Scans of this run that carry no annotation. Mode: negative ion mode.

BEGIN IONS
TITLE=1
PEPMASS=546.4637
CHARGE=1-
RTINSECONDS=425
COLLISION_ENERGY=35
76.0811 43
92.0364 40
135.9957 46
143.0349 41
339.6629 49
384.1908 41
452.5471 43
482.2932 59
500.3074 100
END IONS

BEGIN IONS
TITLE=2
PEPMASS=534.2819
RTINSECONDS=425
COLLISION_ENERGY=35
85.4668 10
96.2138 12
150.4636 9
173.4077 100
354.4556 10
498.3062 18
END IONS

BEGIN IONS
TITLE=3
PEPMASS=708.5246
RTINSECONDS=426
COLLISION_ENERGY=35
124.8335 100
143.8772 92
445.7226 90
456.7675 92
558.4315 94
END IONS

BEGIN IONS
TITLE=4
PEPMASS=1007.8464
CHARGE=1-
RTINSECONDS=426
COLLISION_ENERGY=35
105.8772 4
107.0175 5
122.0372 5
214.1494 6
245.9888 7
279.2314 99
281.2468 30
297.7554 7
299.2576 15
561.4864 100
571.7327 7
620.8652 8
719.4465 7
972.6717 7
END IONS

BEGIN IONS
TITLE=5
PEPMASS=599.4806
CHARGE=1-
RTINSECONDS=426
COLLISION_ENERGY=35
107.0499 13
107.0604 14
174.8639 13
291.3106 14
463.2718 100
546.5464 13
553.3238 27
553.5012 34
END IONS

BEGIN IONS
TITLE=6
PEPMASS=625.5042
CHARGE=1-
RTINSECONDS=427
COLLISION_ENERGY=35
211.0858 20
236.1045 22
320.8449 19
354.9383 20
580.5284 100
END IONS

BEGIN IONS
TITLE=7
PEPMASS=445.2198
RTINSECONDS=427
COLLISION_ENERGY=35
68.9952 29
79.8807 6
80.0459 5
112.9849 100
134.8200 5
167.0382 5
272.8656 6
308.9053 7
417.2505 8
END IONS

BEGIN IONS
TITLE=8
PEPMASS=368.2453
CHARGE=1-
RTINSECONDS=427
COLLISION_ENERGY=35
146.9719 20
185.7810 20
207.8577 18
224.0760 61
296.0973 31
308.0285 23
324.0920 100
362.0855 22
END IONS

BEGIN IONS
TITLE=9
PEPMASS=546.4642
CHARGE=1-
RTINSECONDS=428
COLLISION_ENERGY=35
91.0209 20
107.1157 22
125.9263 26
142.8768 22
156.9842 21
159.1515 21
267.8370 20
295.3022 24
305.3477 25
385.2232 20
482.2958 74
500.3060 100
546.4624 37
END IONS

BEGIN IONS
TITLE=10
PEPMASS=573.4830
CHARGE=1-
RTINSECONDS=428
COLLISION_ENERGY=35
174.9553 66
220.9050 59
325.9440 69
352.1162 71
527.3388 100
END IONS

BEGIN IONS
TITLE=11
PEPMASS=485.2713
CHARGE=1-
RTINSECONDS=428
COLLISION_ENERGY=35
74.9396 6
100.9330 46
115.9201 27
116.9279 61
130.1331 5
153.0219 20
166.8528 5
218.8545 6
347.9852 6
366.0173 5
485.2715 100
END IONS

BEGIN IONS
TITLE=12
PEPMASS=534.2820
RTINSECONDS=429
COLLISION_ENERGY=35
96.0251 52
375.0080 64
456.4162 63
498.3047 100
END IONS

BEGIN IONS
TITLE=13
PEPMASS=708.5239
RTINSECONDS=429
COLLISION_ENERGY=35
86.0539 62
274.8474 67
332.2294 100
347.3033 74
417.7153 68
500.1341 65
518.1547 60
541.2531 62
691.1688 82
END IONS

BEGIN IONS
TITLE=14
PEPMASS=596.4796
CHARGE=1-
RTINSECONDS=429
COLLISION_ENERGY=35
110.1469 43
160.0456 36
328.9823 43
596.4794 100
END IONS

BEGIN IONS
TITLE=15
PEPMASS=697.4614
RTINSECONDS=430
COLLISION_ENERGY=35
112.9849 63
171.1014 13
211.1324 17
261.2928 9
279.2313 56
281.2470 78
305.8937 8
329.2317 9
430.1172 8
480.2949 12
505.4109 8
561.4860 17
579.4764 10
629.4733 100
END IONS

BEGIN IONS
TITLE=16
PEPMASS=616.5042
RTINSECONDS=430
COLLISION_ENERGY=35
375.2373 17
462.2849 14
480.2952 100
554.3137 7
570.3449 60
616.5037 4
END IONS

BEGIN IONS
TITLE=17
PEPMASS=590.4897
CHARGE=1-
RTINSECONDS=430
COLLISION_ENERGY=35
177.0467 38
209.7774 37
309.2083 40
358.1562 37
381.8729 36
403.3875 43
488.5876 39
546.3488 42
557.2794 43
568.5933 44
590.4894 100
END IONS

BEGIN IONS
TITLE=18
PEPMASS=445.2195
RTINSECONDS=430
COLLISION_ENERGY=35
68.9952 35
69.9926 5
94.9874 6
104.9529 6
105.8456 5
112.9849 100
173.0945 6
197.9881 6
296.8728 6
387.6710 6
417.2512 13
END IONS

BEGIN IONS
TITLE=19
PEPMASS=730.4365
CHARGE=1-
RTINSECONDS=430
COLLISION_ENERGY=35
117.9905 6
146.0380 6
154.0430 7
314.9504 6
462.2539 9
462.2879 34
463.2903 51
494.2813 7
506.9897 6
552.3383 21
553.3409 55
594.3877 10
595.3882 50
685.4380 100
END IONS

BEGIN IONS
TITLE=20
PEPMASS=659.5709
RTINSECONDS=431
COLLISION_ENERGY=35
96.9594 6
96.9692 3
281.2480 3
375.2365 8
376.2396 5
462.2852 4
463.2864 14
480.2953 34
481.2976 100
489.8367 3
557.1077 3
613.3943 93
613.5657 13
END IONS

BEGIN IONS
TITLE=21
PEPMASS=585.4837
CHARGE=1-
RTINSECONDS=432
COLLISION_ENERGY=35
139.0063 100
178.0065 30
200.7612 31
254.7356 32
278.9594 32
281.2475 77
303.2309 37
END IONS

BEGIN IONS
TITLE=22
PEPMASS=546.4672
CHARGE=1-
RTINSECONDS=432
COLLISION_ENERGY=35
281.9729 35
500.3074 100
518.1823 38
518.2321 37
END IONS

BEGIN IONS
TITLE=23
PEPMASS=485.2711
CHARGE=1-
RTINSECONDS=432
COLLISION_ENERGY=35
92.0894 34
100.9330 53
107.1330 33
116.9279 67
153.0219 100
187.9442 36
218.1596 37
485.2726 97
END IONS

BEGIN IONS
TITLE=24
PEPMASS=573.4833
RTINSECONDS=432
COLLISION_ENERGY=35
83.8831 48
251.2439 48
253.9163 58
292.8110 48
295.2628 100
297.2835 58
312.2214 50
331.1454 57
473.8590 57
501.6538 53
538.2032 54
END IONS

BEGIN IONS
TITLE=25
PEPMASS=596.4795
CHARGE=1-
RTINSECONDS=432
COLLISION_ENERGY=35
84.0332 89
115.1420 91
139.9502 91
151.1190 98
168.0086 100
384.2145 94
400.0459 95
447.9298 92
END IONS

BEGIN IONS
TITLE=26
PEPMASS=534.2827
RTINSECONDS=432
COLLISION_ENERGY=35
102.0744 77
115.8899 73
121.9998 76
228.7975 83
277.2924 100
394.0949 80
END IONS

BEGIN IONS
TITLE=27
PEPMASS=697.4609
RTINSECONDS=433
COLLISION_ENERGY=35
89.9285 4
112.9849 59
171.1015 15
211.1326 5
279.2314 26
281.2470 84
360.6547 5
480.2986 6
511.6611 5
543.6295 6
561.4854 14
563.1602 5
629.4158 6
629.4737 100
END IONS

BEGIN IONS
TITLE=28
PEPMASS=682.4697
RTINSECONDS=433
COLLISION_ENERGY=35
100.9329 79
115.9199 46
117.0812 6
131.0359 6
158.9745 100
368.0767 7
424.1468 8
END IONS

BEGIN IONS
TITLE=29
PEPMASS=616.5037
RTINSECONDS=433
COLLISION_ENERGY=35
100.8638 3
183.2127 4
210.2090 3
375.2376 17
420.3619 3
462.2845 9
480.2950 100
539.4238 4
554.3137 10
570.3449 66
END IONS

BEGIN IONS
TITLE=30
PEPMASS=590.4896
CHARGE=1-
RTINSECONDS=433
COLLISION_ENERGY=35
75.9569 87
79.0452 93
185.9251 93
261.9506 86
318.3648 100
END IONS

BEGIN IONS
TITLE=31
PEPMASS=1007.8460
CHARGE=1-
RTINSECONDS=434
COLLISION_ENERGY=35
279.2313 31
281.2469 100
297.2409 8
305.7047 3
404.1061 3
493.9306 4
561.4865 68
645.5101 3
903.2957 3
END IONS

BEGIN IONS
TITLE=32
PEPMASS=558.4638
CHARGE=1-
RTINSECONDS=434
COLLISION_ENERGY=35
101.0247 5
112.9850 100
124.9763 6
225.0014 5
273.2263 5
287.0912 5
326.1283 5
459.4742 5
END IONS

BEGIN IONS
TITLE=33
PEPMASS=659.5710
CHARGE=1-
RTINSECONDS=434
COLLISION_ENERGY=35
96.9594 6
107.0317 3
146.9861 4
333.2297 3
375.2379 8
376.2401 8
462.2850 3
463.2868 8
480.2955 31
481.2975 100
613.3940 85
613.5661 20
END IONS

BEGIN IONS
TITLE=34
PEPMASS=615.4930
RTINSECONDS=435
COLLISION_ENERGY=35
79.9559 85
107.0883 84
179.8339 75
183.7803 87
221.9896 100
227.8023 91
244.2534 99
425.3714 83
END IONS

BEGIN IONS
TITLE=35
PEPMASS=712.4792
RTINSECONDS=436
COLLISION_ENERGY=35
100.9337 72
115.9209 55
118.0103 23
158.9757 100
306.3589 19
331.9561 21
504.5838 24
522.4420 21
687.2772 21
END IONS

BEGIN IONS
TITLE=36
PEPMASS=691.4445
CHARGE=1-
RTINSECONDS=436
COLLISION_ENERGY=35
86.9654 4
96.9015 4
379.1783 4
381.1938 28
384.3981 5
409.1885 20
555.2307 4
580.1042 4
627.5182 74
645.5287 86
691.4443 100
END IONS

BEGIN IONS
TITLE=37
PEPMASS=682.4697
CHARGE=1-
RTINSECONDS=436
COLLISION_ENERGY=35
100.9329 81
106.9859 3
115.9200 63
158.9746 100
END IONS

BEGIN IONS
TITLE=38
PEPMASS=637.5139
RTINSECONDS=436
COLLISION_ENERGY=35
84.0086 16
91.0517 10
112.9850 100
202.9275 10
208.1282 9
243.0240 10
243.1606 10
419.1142 10
453.7987 11
552.4974 14
END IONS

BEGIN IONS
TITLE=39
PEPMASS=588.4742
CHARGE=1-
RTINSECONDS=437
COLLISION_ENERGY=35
281.0708 10
305.2463 16
306.2503 17
552.4984 79
588.4741 100
END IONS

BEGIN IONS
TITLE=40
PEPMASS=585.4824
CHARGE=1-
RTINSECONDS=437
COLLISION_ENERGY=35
96.9019 54
102.1021 49
139.0066 100
281.2467 65
535.0695 55
581.3116 48
END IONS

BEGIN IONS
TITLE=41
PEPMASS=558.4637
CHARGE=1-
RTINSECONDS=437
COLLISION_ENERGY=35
120.1162 17
121.0074 20
135.1213 17
182.0616 19
325.1838 17
343.9030 21
408.9786 17
512.4976 19
513.8574 17
558.4634 100
END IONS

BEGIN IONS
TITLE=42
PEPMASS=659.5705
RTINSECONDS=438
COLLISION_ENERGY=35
144.8178 4
209.8884 4
255.1969 5
363.3151 4
375.2376 12
376.2407 13
398.3661 4
462.2843 7
463.2875 14
480.2953 33
481.2980 100
533.8696 4
595.3845 4
613.3940 84
END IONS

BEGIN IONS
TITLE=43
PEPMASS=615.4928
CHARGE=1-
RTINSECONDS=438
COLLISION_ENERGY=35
171.9824 79
211.0626 86
239.8085 81
242.0197 99
284.9818 78
315.3620 83
342.2984 100
343.3033 84
569.5304 96
END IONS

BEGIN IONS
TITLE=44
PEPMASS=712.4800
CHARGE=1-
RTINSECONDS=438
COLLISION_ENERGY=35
91.9038 11
100.9337 100
107.0296 11
115.9208 58
124.8382 11
158.9681 19
158.9758 84
402.0967 11
429.0811 12
662.9542 11
END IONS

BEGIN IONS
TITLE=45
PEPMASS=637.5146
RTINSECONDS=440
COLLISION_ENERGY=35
82.0903 32
84.0085 42
112.9849 100
121.1284 27
124.9297 28
233.7300 31
462.7314 30
499.9728 28
505.3203 31
537.3002 33
552.4958 58
END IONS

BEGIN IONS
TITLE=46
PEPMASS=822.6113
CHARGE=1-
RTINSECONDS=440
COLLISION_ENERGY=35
107.1245 23
114.0498 19
144.8727 24
259.9678 31
353.3069 36
396.1132 27
409.1547 36
431.5081 31
523.2255 30
535.9862 37
609.5959 32
654.9805 33
777.5372 100
805.8057 36
END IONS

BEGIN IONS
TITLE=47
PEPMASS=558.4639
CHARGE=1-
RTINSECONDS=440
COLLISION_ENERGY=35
124.9510 100
194.1501 70
274.0678 61
305.1646 73
558.4666 83
END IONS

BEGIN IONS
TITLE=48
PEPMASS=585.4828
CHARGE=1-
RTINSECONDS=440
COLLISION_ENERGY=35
88.0077 46
106.8558 44
107.0729 40
139.0064 100
342.0909 43
526.6083 45
END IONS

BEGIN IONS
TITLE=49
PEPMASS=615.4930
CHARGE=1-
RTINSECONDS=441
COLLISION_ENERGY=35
157.2954 12
173.4039 100
180.2838 9
324.8360 12
END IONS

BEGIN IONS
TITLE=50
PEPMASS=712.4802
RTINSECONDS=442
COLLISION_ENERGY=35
100.9335 83
115.9206 52
158.9758 100
188.0216 27
270.3104 26
383.6617 33
449.8471 29
END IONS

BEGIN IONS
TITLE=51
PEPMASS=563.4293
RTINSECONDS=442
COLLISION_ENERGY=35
100.9331 7
115.9201 8
158.9748 9
188.8552 5
279.2318 16
280.2345 32
281.2471 48
282.2507 100
283.2537 48
298.2455 10
299.2474 5
383.8743 5
563.4302 43
END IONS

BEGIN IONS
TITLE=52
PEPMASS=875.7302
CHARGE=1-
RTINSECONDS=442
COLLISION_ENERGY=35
139.1124 3
171.1018 6
242.9979 4
264.1039 4
281.2471 55
293.2109 10
299.2575 24
311.2210 24
311.2385 4
470.2570 4
593.4766 41
657.1539 4
664.8605 4
875.7305 100
END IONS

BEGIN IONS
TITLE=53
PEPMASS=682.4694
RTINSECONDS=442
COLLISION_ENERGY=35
84.0666 56
84.9300 49
100.9330 82
114.0692 55
115.9202 100
158.9748 56
194.7750 55
316.2934 59
421.5023 64
446.0071 49
508.6122 53
572.2134 60
END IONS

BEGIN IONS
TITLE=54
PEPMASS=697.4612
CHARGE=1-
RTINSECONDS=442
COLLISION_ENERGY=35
100.9330 10
108.0506 7
112.8877 5
112.9849 69
158.9749 8
256.0583 7
279.2311 24
281.2469 98
305.2651 7
480.2937 8
561.4852 20
629.4736 100
END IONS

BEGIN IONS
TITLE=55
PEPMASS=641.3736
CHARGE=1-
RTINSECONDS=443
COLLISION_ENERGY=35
118.8894 18
123.8928 22
124.8853 23
136.9666 18
163.1088 18
197.9180 23
270.7194 19
276.1677 20
370.3236 23
465.2719 100
507.3180 85
597.3719 94
614.3913 21
END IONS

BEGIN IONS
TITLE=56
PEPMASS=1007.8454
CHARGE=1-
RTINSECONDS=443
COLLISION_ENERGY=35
271.7651 3
279.2315 29
281.2471 100
297.2420 16
521.1187 3
561.4868 69
717.4929 4
END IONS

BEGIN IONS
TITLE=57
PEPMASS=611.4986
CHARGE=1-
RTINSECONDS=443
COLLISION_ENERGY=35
118.1057 22
137.9128 26
210.1055 23
220.9641 27
241.2162 32
281.2470 100
308.3459 27
341.2574 27
391.2321 68
433.2813 39
505.3216 31
565.3755 34
END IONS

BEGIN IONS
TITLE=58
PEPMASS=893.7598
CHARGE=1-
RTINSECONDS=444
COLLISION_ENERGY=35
279.2315 29
281.2471 87
297.2421 10
561.4862 100
664.4508 3
812.2209 3
END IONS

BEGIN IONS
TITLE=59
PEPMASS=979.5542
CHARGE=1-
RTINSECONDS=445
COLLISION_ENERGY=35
107.0011 23
112.9850 100
129.0636 20
163.1631 25
222.9833 27
248.9595 28
283.1796 24
297.0410 25
317.0501 26
362.9947 26
442.3785 26
466.1767 27
480.2140 28
806.6042 31
END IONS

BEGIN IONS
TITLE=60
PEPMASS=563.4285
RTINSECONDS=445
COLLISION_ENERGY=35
100.9331 6
126.9523 5
130.8554 6
135.0833 5
279.2320 18
280.2347 23
281.2471 53
282.2506 100
283.2539 54
298.2455 8
358.9149 6
407.1054 5
417.1589 5
563.4310 20
END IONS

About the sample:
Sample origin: Homo sapiens
Instrument: Obitrap ID-X Tribrid
Clinical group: deceased body donor
Method: HILIC, negative ESI, metabolomics
Decomposition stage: Skeletonised
Material: tibial bone
Time: 872 days post-mortem
Study: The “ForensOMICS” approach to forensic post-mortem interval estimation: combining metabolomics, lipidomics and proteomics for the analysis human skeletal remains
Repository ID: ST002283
